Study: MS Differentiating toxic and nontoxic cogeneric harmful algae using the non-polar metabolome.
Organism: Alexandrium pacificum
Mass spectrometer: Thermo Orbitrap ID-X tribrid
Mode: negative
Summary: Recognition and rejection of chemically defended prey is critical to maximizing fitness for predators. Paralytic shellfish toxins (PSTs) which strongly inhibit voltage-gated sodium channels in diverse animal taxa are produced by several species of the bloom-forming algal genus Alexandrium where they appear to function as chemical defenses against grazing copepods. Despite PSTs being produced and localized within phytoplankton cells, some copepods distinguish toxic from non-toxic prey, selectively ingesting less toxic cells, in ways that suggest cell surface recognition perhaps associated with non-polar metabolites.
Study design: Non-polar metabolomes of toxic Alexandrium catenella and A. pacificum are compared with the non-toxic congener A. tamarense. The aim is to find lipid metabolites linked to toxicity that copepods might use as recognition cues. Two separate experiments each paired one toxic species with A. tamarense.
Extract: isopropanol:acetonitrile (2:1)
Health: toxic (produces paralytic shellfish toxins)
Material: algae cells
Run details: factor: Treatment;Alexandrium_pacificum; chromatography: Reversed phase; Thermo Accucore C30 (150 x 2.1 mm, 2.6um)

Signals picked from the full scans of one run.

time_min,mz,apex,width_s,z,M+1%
2.26,720.490,7.1e5,4,1,40
2.26,511.305,4.9e5,4,1,25
2.26,882.574,2.6e5,4,1,68
2.26,478.391,2.6e5,3,1,37
2.26,641.406,2.6e5,4,1,35
2.26,482.349,1.9e5,4,-,-
2.26,797.473,1.5e5,5,1,73
2.26,1033.538,1.5e5,4,-,-
2.26,677.365,1.3e5,3,-,-
2.26,427.268,1.2e5,4,-,-
2.26,411.224,1.1e5,2,-,-
2.26,427.354,1.0e5,2,-,-
2.27,723.208,3.3e5,3,1,53
2.27,905.530,2.9e5,5,1,58
2.27,723.417,2.4e5,4,1,52
2.27,755.382,1.7e5,3,-,-
2.27,595.469,1.7e5,2,-,-
2.28,447.308,7.3e5,3,1,29
2.28,299.259,3.0e5,4,-,-
2.28,299.099,2.8e5,17,-,-
2.28,542.302,1.3e5,3,-,-
2.28,695.510,1.3e5,8,-,-
2.29,629.322,5.9e5,4,1,25
2.29,1335.828,4.2e5,4,1,62
2.29,622.417,3.8e5,3,-,-
2.29,672.388,3.3e5,4,-,-
2.29,770.419,2.5e5,3,-,-
2.29,684.388,2.1e5,4,-,-
2.29,839.564,1.8e5,5,-,-
2.29,409.263,1.5e5,4,-,-
2.29,1485.984,1.3e5,4,1,106
2.29,412.304,1.2e5,3,-,-
2.29,863.590,1.2e5,3,-,-
2.29,423.007,1.1e5,17,-,-
2.30,729.491,6.6e5,4,1,46
2.30,827.459,5.4e5,6,1,54
2.30,829.475,5.0e5,8,1,53
2.30,471.333,4.6e5,3,-,-
2.30,525.417,4.5e5,9,1,31
2.30,453.359,3.8e5,13,1,31
2.30,757.435,3.3e5,7,1,47
2.30,895.553,3.0e5,2,1,43
2.30,596.380,2.8e5,2,-,-
2.30,953.146,2.4e5,3,-,-
2.30,329.270,2.1e5,3,-,-
2.30,702.480,1.9e5,3,-,-
2.30,553.389,1.8e5,4,-,-
2.30,523.402,1.8e5,7,-,-
2.30,710.358,1.7e5,2,-,-
2.30,425.364,1.7e5,13,-,-
2.30,597.437,1.7e5,5,-,-
2.30,639.484,1.7e5,11,-,-
2.30,717.425,1.6e5,7,-,-
2.30,729.354,1.5e5,3,-,-
2.30,1365.976,1.5e5,10,-,-
2.30,353.248,1.3e5,3,-,-
2.30,769.454,1.3e5,7,-,-
2.30,738.396,1.2e5,3,-,-
2.30,411.210,1.2e5,3,-,-
2.30,469.030,1.2e5,24,-,-
2.30,345.104,1.1e5,18,-,-
2.30,495.370,1.1e5,3,-,-
2.30,609.437,1.1e5,20,-,-
2.30,524.405,1.1e5,4,-,-
2.30,419.032,1.1e5,20,-,-
2.31,502.376,6.2e5,3,1,25
2.31,643.421,5.0e5,3,1,43
2.31,844.631,4.0e5,3,1,57
2.31,395.317,3.7e5,9,1,30
2.31,593.346,3.6e5,3,-,-
2.31,455.375,3.1e5,5,-,-
2.31,741.354,3.1e5,3,-,-
2.31,1017.543,3.0e5,4,1,85
2.31,524.360,2.9e5,4,-,-
2.31,437.364,2.9e5,6,1,40
2.31,552.369,2.9e5,3,1,27
2.31,377.282,2.6e5,3,-,-
2.31,509.362,2.4e5,3,-,-
2.31,539.433,2.3e5,6,-,-
2.31,897.533,2.3e5,5,1,46
2.31,449.364,2.2e5,4,-,-
2.31,509.386,2.1e5,4,-,-
2.31,897.570,2.0e5,5,-,-
2.31,512.360,1.9e5,3,-,-
2.31,507.407,1.8e5,11,-,-
2.31,625.468,1.8e5,10,-,-
2.31,569.442,1.8e5,4,-,-
2.31,989.548,1.7e5,5,1,64
2.31,579.426,1.4e5,2,-,-
2.31,447.327,1.2e5,3,-,-
2.31,865.543,1.1e5,6,-,-
2.31,527.397,1.1e5,19,-,-
2.31,328.127,1.1e5,3,-,-
2.31,399.009,1.1e5,18,-,-
2.32,861.468,7.0e5,4,1,66
2.32,1079.795,6.0e5,3,1,72
2.32,630.383,5.4e5,4,1,37
2.32,481.391,4.8e5,10,1,41
2.32,592.361,3.7e5,3,-,-
2.32,467.350,3.3e5,3,-,-
2.32,449.312,3.3e5,2,1,21
2.32,373.296,3.0e5,4,-,-
2.32,425.327,2.9e5,3,1,33
2.32,519.370,2.7e5,3,-,-
2.32,441.322,2.5e5,3,-,-
2.32,861.492,2.4e5,3,1,63
2.32,591.357,2.4e5,3,-,-
2.32,425.164,2.1e5,3,-,-
2.32,437.268,1.7e5,8,-,-
2.32,611.452,1.7e5,9,-,-
2.32,555.426,1.7e5,6,-,-
2.32,541.412,1.7e5,6,-,-
2.32,385.296,1.6e5,2,-,-
2.32,439.284,1.6e5,3,-,-
2.32,437.258,1.5e5,3,-,-
2.32,192.989,1.4e5,19,-,-
2.32,283.243,1.2e5,3,-,-
2.32,777.456,1.2e5,10,-,-
2.32,268.986,1.1e5,9,-,-
2.32,1088.956,1.1e5,3,-,-
2.33,962.932,6.7e5,5,1,18
2.33,656.333,6.1e5,3,1,61
2.33,421.309,3.2e5,3,-,-
2.33,1380.882,3.0e5,3,1,88
2.33,465.336,2.9e5,3,-,-
2.33,428.159,2.7e5,4,-,-
2.33,788.471,2.3e5,4,-,-
2.33,718.475,1.9e5,4,-,-
2.33,767.462,1.9e5,3,-,-
2.33,363.209,1.9e5,2,-,-
2.33,838.552,1.6e5,7,-,-
2.33,446.132,1.4e5,3,-,-
2.33,583.421,1.4e5,5,-,-
2.33,291.008,1.3e5,33,-,-
2.33,887.483,1.3e5,7,-,-
2.33,667.479,1.2e5,7,-,-
2.33,381.019,1.0e5,4,-,-
2.33,877.499,4.9e5,3,1,50
2.33,866.482,4.8e5,3,1,32
2.33,411.359,4.1e5,3,1,31
2.33,669.377,3.5e5,6,-,-
2.33,931.471,2.3e5,4,-,-
2.33,620.356,2.0e5,5,-,-
2.33,781.436,2.0e5,8,1,52
2.33,1665.958,1.2e5,17,-,-
2.33,804.467,1.2e5,4,-,-
2.33,502.331,1.1e5,2,-,-
2.34,231.932,4.1e5,5,-,-
2.34,1465.970,1.7e5,14,-,-
2.35,955.635,2.3e5,2,-,-
2.35,890.564,1.8e5,10,-,-
2.35,200.859,1.4e5,4,-,-
2.35,915.571,1.2e5,2,-,-
2.36,170.833,4.4e5,4,-,-
2.36,168.836,3.6e5,3,-,-
2.36,916.561,3.1e5,3,-,-
2.36,172.830,2.8e5,4,-,-
2.36,954.631,2.3e5,4,-,-
2.36,940.579,2.1e5,2,-,-
2.36,667.421,1.8e5,4,-,-
2.36,854.564,1.4e5,5,-,-
2.36,349.012,1.0e5,11,-,-
2.37,540.332,3.0e5,5,-,-
2.37,415.307,2.1e5,3,-,-
2.37,707.545,1.9e5,2,-,-
2.37,353.142,1.6e5,3,-,-
2.38,871.485,6.4e5,8,1,53
2.38,349.241,6.3e5,3,-,-
2.38,905.494,5.7e5,6,1,52
2.38,765.446,4.6e5,4,1,58
2.38,497.349,4.3e5,6,-,-
2.38,607.385,3.2e5,3,-,-
2.38,869.473,2.9e5,5,1,57
2.38,553.412,2.4e5,4,-,-
2.38,855.559,2.3e5,13,-,-
2.38,793.442,2.0e5,5,1,58
2.38,352.240,1.7e5,2,-,-
2.38,455.192,1.5e5,6,-,-
2.38,681.494,1.5e5,5,-,-
2.38,773.519,1.3e5,4,-,-
2.38,670.380,1.2e5,3,-,-
2.38,255.233,1.1e5,5,-,-
2.39,894.541,5.3e5,9,-,-
2.39,421.275,5.1e5,3,-,-
2.39,369.300,5.1e5,4,-,-
2.39,909.526,4.4e5,3,1,57
2.39,783.490,4.3e5,3,-,-
2.39,598.328,4.0e5,3,-,-
2.39,643.338,3.8e5,3,-,-
2.39,156.981,3.8e5,12,-,-
2.39,443.302,3.6e5,3,-,-
2.39,820.498,3.5e5,3,-,-
2.39,713.463,3.2e5,3,-,-
2.39,553.449,3.1e5,6,-,-
2.39,895.510,2.9e5,6,1,58
2.39,826.445,2.9e5,3,-,-
2.39,853.543,2.9e5,5,-,-
2.39,567.426,2.7e5,4,1,54
2.39,837.548,2.6e5,8,-,-
2.39,742.379,2.5e5,3,-,-
2.39,595.458,2.4e5,9,-,-
2.39,989.512,2.4e5,3,-,-
2.39,513.417,2.4e5,4,-,-
2.39,899.549,2.3e5,5,-,-
2.39,355.285,2.2e5,5,-,-
2.39,653.463,2.0e5,7,-,-
2.39,583.458,1.9e5,11,-,-
2.39,697.455,1.7e5,8,-,-
2.39,881.509,1.6e5,3,-,-
2.39,665.500,1.5e5,6,-,-
2.39,843.428,1.5e5,3,-,-
2.39,341.269,1.3e5,7,-,-
2.39,892.579,1.3e5,10,-,-
2.39,357.301,1.1e5,3,-,-
2.40,395.353,6.9e5,3,-,-
2.40,856.579,6.5e5,4,1,38
2.40,969.504,6.5e5,5,1,53
2.40,469.390,6.4e5,6,1,25
2.40,430.195,6.4e5,4,1,29
2.40,1019.559,6.2e5,10,1,65
2.40,455.302,6.0e5,3,1,39
2.40,808.455,5.7e5,3,-,-
2.40,618.377,5.6e5,3,1,41
2.40,761.461,5.6e5,2,-,-
2.40,775.477,5.6e5,3,1,42
2.40,483.406,5.5e5,6,1,42
2.40,398.328,5.0e5,6,-,-
2.40,427.201,4.9e5,4,-,-
2.40,784.427,4.6e5,3,-,-
2.40,779.462,4.4e5,3,1,40
2.40,881.449,4.3e5,3,-,-
2.40,675.425,4.3e5,6,2,100
2.40,786.428,4.3e5,3,-,-
2.40,553.389,4.0e5,4,-,-
2.40,736.590,3.8e5,3,-,-
2.40,997.811,3.8e5,2,-,-
2.40,535.438,3.8e5,4,-,-
2.40,465.396,3.7e5,6,1,28
2.40,325.184,3.7e5,3,-,-
2.40,493.391,3.6e5,3,-,-
2.40,353.306,3.6e5,2,-,-
2.40,759.451,3.4e5,4,-,-
2.40,687.393,3.4e5,4,-,-
2.40,509.362,3.3e5,3,-,-
2.40,469.318,3.3e5,3,-,-
2.40,551.433,3.3e5,5,-,-
2.40,907.510,3.3e5,5,1,53
2.40,685.453,3.2e5,3,-,-
2.40,885.569,3.2e5,3,-,-
2.40,537.417,3.1e5,4,-,-
2.40,876.585,3.1e5,4,1,34
2.40,963.657,3.0e5,3,1,62
2.40,757.420,3.0e5,3,-,-
2.40,927.493,2.9e5,8,1,67
2.40,457.333,2.8e5,2,-,-
2.40,581.442,2.7e5,6,-,-
2.40,826.532,2.7e5,6,1,58
2.40,933.562,2.6e5,4,-,-
2.40,669.437,2.6e5,3,-,-
2.40,783.427,2.6e5,3,-,-
2.40,777.446,2.5e5,4,1,49
2.40,653.427,2.5e5,10,-,-
2.40,565.447,2.4e5,7,-,-
2.40,1066.868,2.2e5,2,-,-
2.40,847.487,2.1e5,4,-,-
2.40,645.377,2.0e5,2,-,-
2.40,597.413,2.0e5,3,-,-
2.40,566.450,1.9e5,4,-,-
2.40,700.419,1.8e5,3,-,-
2.40,521.422,1.8e5,8,-,-
2.40,497.386,1.8e5,6,-,-
2.40,919.557,1.7e5,2,-,-
2.40,753.459,1.7e5,10,-,-
2.40,908.575,1.6e5,7,-,-
2.40,637.468,1.5e5,13,-,-
2.40,623.452,1.4e5,17,-,-
2.40,723.469,1.4e5,4,-,-
2.40,455.338,1.4e5,4,-,-
2.40,949.557,1.3e5,4,-,-
2.40,428.270,1.2e5,7,-,-
2.41,707.420,6.4e5,4,1,50
2.41,883.510,6.2e5,3,1,42
2.41,495.406,5.9e5,5,1,40
2.41,921.525,5.6e5,5,1,57
2.41,787.427,5.2e5,3,1,45
2.41,399.312,4.7e5,4,-,-
2.41,785.426,3.9e5,3,-,-
2.41,173.435,3.8e5,7,-,-
2.41,939.536,3.6e5,4,1,56
2.41,383.316,3.5e5,9,-,-
2.41,781.428,2.8e5,3,-,-
2.41,441.359,2.5e5,6,-,-
2.41,579.463,2.3e5,4,-,-
2.41,849.501,2.3e5,6,-,-
2.41,463.380,2.2e5,4,-,-
2.41,455.411,2.1e5,4,-,-
2.41,929.559,2.1e5,6,-,-
2.41,641.440,2.1e5,3,-,-
2.41,701.428,2.1e5,5,-,-
2.41,781.477,2.0e5,6,-,-
2.41,527.433,1.7e5,10,-,-
2.41,735.520,1.7e5,3,-,-
2.41,927.540,1.7e5,7,-,-
2.41,607.457,1.5e5,6,-,-
2.41,749.461,1.5e5,4,-,-
2.42,425.364,6.8e5,5,-,-
2.42,1012.929,6.6e5,6,1,24
2.42,883.590,5.3e5,4,1,67
2.42,812.516,5.1e5,2,1,41
2.42,609.400,5.0e5,4,1,40
2.42,481.333,5.0e5,3,1,42
2.42,530.353,4.2e5,4,-,-
2.42,523.438,3.9e5,5,1,53
2.42,801.492,3.9e5,3,1,60
2.42,857.506,3.8e5,6,1,39
2.42,805.488,3.5e5,3,1,34
2.42,669.354,2.6e5,4,-,-
2.42,911.549,2.6e5,10,1,59
2.42,714.462,2.5e5,2,1,57
2.42,893.538,2.5e5,3,-,-
2.42,708.446,2.2e5,5,-,-
2.42,562.351,2.2e5,3,-,-
2.42,863.625,2.1e5,3,-,-
2.42,827.565,1.6e5,3,-,-
2.42,721.453,1.6e5,6,-,-
2.42,611.489,1.5e5,7,-,-
2.42,174.956,1.2e5,8,-,-
2.42,651.484,1.2e5,6,-,-
2.42,833.506,1.0e5,3,-,-
2.43,681.401,6.8e5,4,1,41
2.43,685.435,6.5e5,5,1,49
2.43,397.296,6.3e5,4,1,27
2.43,645.437,4.6e5,3,-,-
2.43,883.554,4.3e5,4,1,53
2.43,834.514,3.6e5,4,1,43
2.43,401.291,2.9e5,5,-,-
2.43,635.506,2.8e5,3,-,-
2.43,758.424,2.8e5,4,-,-
2.43,380.159,2.2e5,3,-,-
2.43,701.485,2.1e5,3,-,-
2.43,808.522,1.7e5,3,-,-
2.43,385.169,1.6e5,2,-,-
2.43,843.454,1.2e5,4,-,-
2.44,715.479,4.9e5,4,1,36
2.44,501.315,2.9e5,3,-,-
2.44,393.259,2.4e5,4,-,-
2.44,981.177,1.9e5,3,-,-
2.44,771.469,1.7e5,6,-,-
2.44,751.443,1.6e5,14,-,-
2.44,768.445,1.5e5,7,-,-
2.44,323.259,1.5e5,3,-,-
2.44,555.390,1.4e5,7,-,-
2.44,615.402,1.4e5,2,-,-
2.44,597.437,1.3e5,4,-,-
2.44,821.485,1.3e5,9,-,-
2.44,536.441,1.3e5,5,-,-
2.44,577.410,1.2e5,3,-,-
2.44,728.450,1.2e5,9,-,-
2.44,541.449,1.2e5,8,-,-
2.44,776.478,1.1e5,4,-,-
2.44,805.478,1.1e5,2,-,-
2.45,746.470,6.4e5,4,1,57
2.45,916.561,4.9e5,2,-,-
2.45,719.564,4.1e5,3,1,42
2.45,663.537,3.0e5,3,-,-
2.45,591.365,2.8e5,4,-,-
2.45,441.370,2.3e5,3,-,-
2.45,381.280,2.2e5,3,-,-
2.45,835.533,1.8e5,2,-,-
2.45,977.560,1.8e5,2,-,-
2.45,842.564,1.8e5,3,-,-
2.45,494.282,1.6e5,2,-,-
2.45,665.406,1.5e5,6,-,-
2.45,399.331,1.4e5,6,-,-
2.45,803.474,1.3e5,8,-,-
2.45,601.395,1.2e5,2,-,-
2.45,1073.544,7.2e5,3,1,48
2.45,475.358,4.2e5,2,-,-
2.45,811.488,4.2e5,4,1,37
2.45,461.324,3.8e5,3,-,-
2.45,403.267,3.3e5,9,-,-
2.45,438.267,2.8e5,4,-,-
2.45,1255.870,2.6e5,3,1,60
2.45,881.539,2.0e5,9,-,-
2.45,728.459,1.5e5,2,-,-
2.45,172.830,1.5e5,3,-,-
2.45,625.395,1.3e5,4,-,-
2.45,825.520,1.2e5,3,-,-
2.46,702.480,3.0e5,4,1,60
2.46,512.321,2.6e5,4,-,-
2.46,703.443,1.8e5,8,-,-
2.46,731.430,1.3e5,3,-,-
2.47,948.585,4.4e5,7,1,55
2.47,952.545,4.1e5,4,2,103
2.47,405.268,2.8e5,4,-,-
2.47,905.579,2.4e5,4,1,58
2.47,903.526,2.4e5,3,-,-
2.47,576.354,2.2e5,4,-,-
2.47,855.436,2.1e5,3,1,75
2.47,825.548,2.1e5,3,1,47
